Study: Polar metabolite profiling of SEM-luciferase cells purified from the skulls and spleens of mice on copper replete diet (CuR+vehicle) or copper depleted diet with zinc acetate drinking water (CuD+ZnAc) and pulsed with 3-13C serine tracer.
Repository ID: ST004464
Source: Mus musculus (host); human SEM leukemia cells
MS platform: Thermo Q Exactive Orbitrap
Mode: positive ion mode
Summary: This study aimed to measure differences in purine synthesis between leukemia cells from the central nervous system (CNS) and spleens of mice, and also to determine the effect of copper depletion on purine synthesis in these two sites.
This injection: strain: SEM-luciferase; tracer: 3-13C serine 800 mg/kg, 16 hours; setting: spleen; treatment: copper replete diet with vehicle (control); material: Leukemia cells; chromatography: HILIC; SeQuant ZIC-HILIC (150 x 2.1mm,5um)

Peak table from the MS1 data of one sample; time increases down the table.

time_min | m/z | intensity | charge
5.88 | 135.080 | 1.0e5 | -
5.90 | 116.082 | 1.8e5 | -
5.90 | 119.085 | 1.7e5 | -
5.90 | 116.058 | 1.2e5 | -
5.90 | 116.053 | 1.1e5 | -
5.92 | 116.104 | 3.9e5 | -
5.92 | 128.143 | 3.6e5 | -
5.92 | 118.122 | 3.4e5 | -
5.92 | 858.868 | 1.7e5 | -
5.92 | 242.120 | 1.4e5 | -
5.92 | 242.170 | 1.1e5 | -
5.92 | 116.047 | 1.1e5 | -
5.92 | 476.277 | 1.1e5 | -
5.92 | 150.091 | 1.1e5 | -
5.93 | 117.077 | 3.3e5 | -
5.95 | 778.485 | 7.2e5 | -
5.95 | 157.096 | 4.2e5 | -
5.95 | 116.062 | 3.6e5 | -
5.95 | 512.010 | 1.9e5 | -
5.95 | 502.363 | 1.6e5 | -
5.95 | 929.969 | 1.5e5 | -
5.95 | 253.123 | 1.5e5 | -
5.95 | 709.459 | 1.0e5 | -
5.97 | 836.886 | 1.7e6 | 1
5.97 | 228.083 | 1.2e6 | -
5.97 | 116.076 | 1.0e6 | -
5.97 | 116.037 | 6.4e5 | -
5.97 | 513.053 | 1.9e5 | -
5.97 | 119.092 | 1.2e5 | -
5.97 | 119.092 | 1.2e5 | -
5.97 | 483.379 | 1.0e5 | -
5.99 | 852.860 | 3.7e5 | 1
5.99 | 117.076 | 3.6e5 | -
5.99 | 116.102 | 3.4e5 | -
5.99 | 288.019 | 1.3e5 | -
5.99 | 290.231 | 1.3e5 | -
5.99 | 467.355 | 1.2e5 | -
6.01 | 165.050 | 4.9e5 | -
6.01 | 533.991 | 3.1e5 | -
6.01 | 404.097 | 2.0e5 | -
6.01 | 469.371 | 1.8e5 | -
6.01 | 116.055 | 1.7e5 | -
6.01 | 183.061 | 1.4e5 | -
6.01 | 457.294 | 1.3e5 | -
6.01 | 116.092 | 1.3e5 | -
6.01 | 256.169 | 1.1e5 | -
6.03 | 201.159 | 6.0e5 | -
6.03 | 443.279 | 2.4e5 | -
6.03 | 152.056 | 2.3e5 | -
6.03 | 231.129 | 2.0e5 | -
6.03 | 333.007 | 1.7e5 | -
6.03 | 371.174 | 1.4e5 | -
6.03 | 212.116 | 1.2e5 | -
6.03 | 367.075 | 1.2e5 | -
6.03 | 86.060 | 1.2e5 | -
6.03 | 206.076 | 1.0e5 | -
6.05 | 116.060 | 2.9e5 | -
6.05 | 116.081 | 2.8e5 | -
6.05 | 514.281 | 2.5e5 | -
6.05 | 116.062 | 2.1e5 | -
6.05 | 116.086 | 1.7e5 | -
6.05 | 467.158 | 1.4e5 | -
6.07 | 226.119 | 9.9e5 | -
6.07 | 116.065 | 6.7e5 | -
6.07 | 373.153 | 6.5e5 | -
6.07 | 116.077 | 5.3e5 | -
6.07 | 280.081 | 2.8e5 | -
6.07 | 247.134 | 2.2e5 | -
6.07 | 316.148 | 2.2e5 | -
6.07 | 359.139 | 1.7e5 | -
6.07 | 374.087 | 1.3e5 | -
6.07 | 398.181 | 1.1e5 | -
6.09 | 116.037 | 4.4e5 | -
6.09 | 808.115 | 4.1e5 | -
6.09 | 352.107 | 2.5e5 | -
6.09 | 177.142 | 1.6e5 | -
6.11 | 140.126 | 6.9e5 | -
6.11 | 219.094 | 4.3e5 | -
6.11 | 281.104 | 3.9e5 | -
6.11 | 176.127 | 3.6e5 | -
6.11 | 358.144 | 2.9e5 | -
6.11 | 838.135 | 2.5e5 | -
6.11 | 429.264 | 2.1e5 | -
6.11 | 360.999 | 1.9e5 | -
6.11 | 277.093 | 1.8e5 | -
6.11 | 112.075 | 1.7e5 | -
6.11 | 201.086 | 1.6e5 | -
6.11 | 160.180 | 1.0e5 | -
6.13 | 117.067 | 1.1e6 | -
6.13 | 182.047 | 1.1e6 | -
6.13 | 258.101 | 1.1e6 | -
6.13 | 130.049 | 1.1e6 | -
6.13 | 304.139 | 1.1e6 | -
6.13 | 310.164 | 9.4e5 | 1
6.13 | 116.036 | 6.2e5 | -
6.13 | 202.070 | 6.1e5 | -
6.13 | 203.102 | 5.5e5 | -
6.13 | 176.037 | 5.1e5 | -
6.13 | 283.123 | 5.0e5 | -
6.13 | 244.076 | 4.5e5 | -
